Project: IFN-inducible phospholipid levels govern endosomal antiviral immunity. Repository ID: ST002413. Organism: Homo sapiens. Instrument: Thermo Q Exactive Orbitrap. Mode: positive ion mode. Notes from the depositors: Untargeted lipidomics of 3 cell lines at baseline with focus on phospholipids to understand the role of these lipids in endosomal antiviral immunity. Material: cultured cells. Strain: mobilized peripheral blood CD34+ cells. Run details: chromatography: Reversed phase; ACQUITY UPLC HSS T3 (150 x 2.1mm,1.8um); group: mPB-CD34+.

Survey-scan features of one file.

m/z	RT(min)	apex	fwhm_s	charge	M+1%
231.218	13.58	2.3e4	9	-	-
720.553	13.58	1.3e4	11	-	-
304.838	13.58	1.2e4	5	-	-
838.557	13.58	1.2e4	9	-	-
210.135	13.58	1.2e4	11	-	-
160.144	13.58	1.0e4	10	-	-
526.314	13.58	1.0e4	11	-	-
176.118	13.58	7.2e3	15	-	-
146.159	13.58	6.6e3	7	-	-
184.920	13.58	6.3e3	14	-	-
217.203	13.58	6.0e3	5	-	-
234.918	13.60	1.1e5	12	-	-
252.228	13.60	3.7e4	23	-	-
245.234	13.60	2.8e4	10	-	-
238.213	13.60	2.2e4	24	-	-
184.181	13.60	2.1e4	14	-	-
132.123	13.60	1.3e4	6	-	-
402.883	13.60	1.3e4	10	-	-
198.160	13.60	1.1e4	9	-	-
160.181	13.60	8.4e3	6	-	-
762.526	13.60	7.8e3	7	-	-
424.864	13.60	6.6e3	5	-	-
185.889	13.60	6.5e3	9	-	-
202.228	13.61	3.0e4	11	-	-
266.244	13.61	2.6e4	22	-	-
162.907	13.61	2.3e4	16	-	-
318.900	13.61	1.6e4	11	-	-
290.853	13.61	1.5e4	9	-	-
380.875	13.61	1.4e4	9	-	-
290.884	13.61	1.3e4	14	-	-
788.543	13.61	1.2e4	11	-	-
216.207	13.61	1.1e4	9	-	-
356.913	13.61	1.1e4	9	-	-
359.888	13.61	8.3e3	8	-	-
208.935	13.61	7.3e3	7	-	-
230.854	13.61	7.1e3	5	-	-
356.856	13.61	7.1e3	13	-	-
184.889	13.63	5.5e4	15	-	-
129.139	13.63	5.5e4	11	-	-
224.882	13.63	2.5e4	11	-	-
250.949	13.63	2.2e4	11	-	-
234.218	13.63	1.2e4	11	-	-
147.162	13.63	9.9e3	7	-	-
330.846	13.63	9.0e3	9	-	-
171.095	13.63	7.4e3	11	-	-
196.941	13.63	6.4e3	8	-	-
984.554	13.63	6.1e3	4	-	-
213.208	13.64	6.2e4	9	1	14
230.917	13.64	1.6e4	9	-	-
232.087	13.64	1.5e4	21	-	-
156.949	13.64	1.2e4	8	-	-
206.055	13.64	1.2e4	14	-	-
421.271	13.64	1.1e4	12	-	-
164.013	13.64	1.1e4	15	-	-
193.002	13.64	6.7e3	9	-	-
184.074	13.66	9.1e4	16	1	6
218.223	13.66	3.1e4	9	-	-
218.186	13.66	1.8e4	10	-	-
162.160	13.66	1.5e4	9	-	-
593.942	13.66	1.4e4	5	-	-
178.986	13.66	1.1e4	13	-	-
533.885	13.66	1.1e4	4	-	-
340.081	13.66	1.0e4	13	-	-
305.158	13.66	9.8e3	21	-	-
164.971	13.66	9.4e3	9	-	-
250.080	13.66	8.2e3	11	-	-
308.176	13.66	7.2e3	11	-	-
199.144	13.66	6.3e3	4	-	-
189.045	13.67	1.6e4	22	-	-
200.954	13.67	1.5e4	13	-	-
237.139	13.67	1.2e4	19	-	-
222.936	13.67	1.2e4	6	-	-
207.972	13.67	9.9e3	6	-	-
264.150	13.67	9.1e3	18	-	-
302.905	13.67	8.6e3	7	-	-
322.078	13.67	7.8e3	6	-	-
221.071	13.67	7.2e3	13	-	-
191.043	13.67	7.1e3	23	-	-
306.861	13.67	6.3e3	9	-	-
191.061	13.69	3.8e4	22	-	-
146.980	13.69	2.1e4	22	-	-
332.869	13.69	1.6e4	14	-	-
248.082	13.69	1.6e4	13	-	-
156.990	13.69	1.4e4	9	-	-
278.166	13.69	1.3e4	19	-	-
294.160	13.69	9.5e3	13	-	-
264.889	13.69	9.2e3	14	-	-
142.027	13.69	9.2e3	10	-	-
276.908	13.69	7.1e3	6	-	-
204.207	13.69	7.0e3	9	-	-
304.882	13.69	6.2e3	10	-	-
239.137	13.69	5.9e3	17	-	-
234.066	13.69	5.9e3	8	-	-
193.059	13.70	1.8e4	21	-	-
450.019	13.70	1.6e4	14	-	-
204.045	13.70	1.3e4	13	-	-
280.163	13.70	9.6e3	23	-	-
464.082	13.70	8.4e3	9	-	-
308.908	13.70	7.5e3	12	-	-
208.087	13.70	5.9e3	5	-	-
428.037	13.72	7.5e4	12	1	10
205.065	13.72	2.1e4	13	-	-
162.009	13.72	2.0e4	10	-	-
268.915	13.72	2.0e4	18	-	-
246.933	13.72	1.1e4	17	-	-
265.123	13.72	9.6e3	11	-	-
404.026	13.72	8.1e3	9	-	-
244.871	13.72	7.1e3	57	-	-
220.070	13.72	7.1e3	21	-	-
203.061	13.72	6.4e3	18	-	-
226.905	13.73	4.9e4	18	-	-
144.982	13.73	4.8e4	22	-	-
242.908	13.73	2.0e4	16	-	-
362.985	13.73	1.8e4	12	-	-
288.949	13.73	1.4e4	12	-	-
328.853	13.73	1.3e4	16	-	-
284.880	13.73	9.1e3	35	-	-
350.919	13.73	8.9e3	12	-	-
271.890	13.73	8.5e3	21	-	-
669.079	13.73	7.9e3	14	-	-
205.086	13.73	6.5e3	39	-	-
304.848	13.73	6.1e3	15	-	-
186.912	13.75	8.7e4	21	-	-
266.967	13.75	5.3e4	12	-	-
266.897	13.75	2.2e4	14	-	-
348.071	13.75	1.8e4	18	-	-
444.032	13.75	1.4e4	13	-	-
159.042	13.75	1.3e4	29	-	-
326.830	13.75	9.7e3	14	-	-
251.155	13.75	9.5e3	20	-	-
529.985	13.75	8.4e3	12	-	-
405.010	13.75	8.2e3	13	-	-
249.908	13.75	7.0e3	60	-	-
362.866	13.75	6.5e3	9	-	-
322.993	13.76	5.1e4	12	-	-
508.004	13.76	3.8e4	13	-	-
205.076	13.76	2.5e4	20	-	-
341.004	13.76	1.6e4	10	-	-
384.967	13.76	1.3e4	11	-	-
207.074	13.76	1.2e4	18	-	-
202.886	13.76	1.1e4	24	-	-
406.949	13.76	1.1e4	9	-	-
242.879	13.76	8.7e3	20	-	-
472.001	13.76	8.0e3	12	-	-
484.976	13.76	7.5e3	11	-	-
349.180	13.76	7.4e3	17	-	-
359.241	13.76	6.8e3	18	-	-
332.912	13.76	6.6e3	5	-	-
173.117	13.76	5.9e3	19	-	-
288.860	13.76	5.9e3	13	-	-
356.076	13.78	2.7e4	26	-	-
204.923	13.78	2.5e4	28	-	-
220.926	13.78	2.1e4	25	-	-
234.085	13.78	7.2e3	18	-	-
349.055	13.78	6.0e3	20	-	-
242.873	13.78	6.0e3	22	-	-
284.889	13.79	5.8e4	35	-	-
404.849	13.79	1.5e4	29	-	-
264.855	13.79	1.3e4	32	-	-
300.892	13.79	1.3e4	24	-	-
286.837	13.79	1.0e4	20	-	-
310.931	13.79	9.1e3	12	-	-
220.897	13.79	7.4e3	24	-	-
366.838	13.79	6.3e3	14	-	-
185.117	13.79	6.0e3	13	-	-
262.907	13.81	7.8e4	48	-	-
306.871	13.81	2.9e4	21	-	-
338.342	13.81	1.0e4	26	-	-
266.878	13.81	7.2e3	19	-	-
426.831	13.81	7.0e3	22	-	-
369.867	13.81	6.8e3	52	-	-
239.225	13.82	3.5e4	16	1	11
424.363	13.82	1.7e4	21	-	-
244.897	13.82	1.6e4	38	-	-
322.874	13.84	1.0e4	22	-	-
460.843	13.84	8.4e3	24	-	-
225.209	13.84	6.5e4	28	1	12
362.832	13.84	9.0e3	29	-	-
322.845	13.84	6.0e3	37	-	-
398.840	13.86	9.1e3	22	-	-
211.194	13.87	4.5e4	16	-	-
213.191	13.87	1.4e4	14	-	-
613.160	13.87	1.3e4	30	-	-
335.163	13.87	7.3e3	15	-	-
300.863	13.89	9.4e3	45	-	-
502.825	13.90	7.5e3	31	-	-
278.881	13.91	1.1e4	35	-	-
240.925	13.91	9.3e3	40	-	-
346.881	13.91	7.6e3	35	-	-
384.814	13.92	9.1e3	37	-	-
382.866	13.93	3.4e4	40	-	-
378.058	13.94	6.9e3	28	-	-
246.922	13.99	6.0e3	46	-	-
628.959	14.13	6.2e3	26	-	-
132.133	14.27	1.1e4	37	-	-
402.345	14.39	7.0e3	13	-	-
126.092	14.46	7.4e3	18	-	-
644.933	14.69	6.2e3	3	-	-
126.092	14.76	6.5e3	17	-	-
132.134	14.84	8.4e3	12	-	-
141.091	14.85	6.2e3	17	-	-
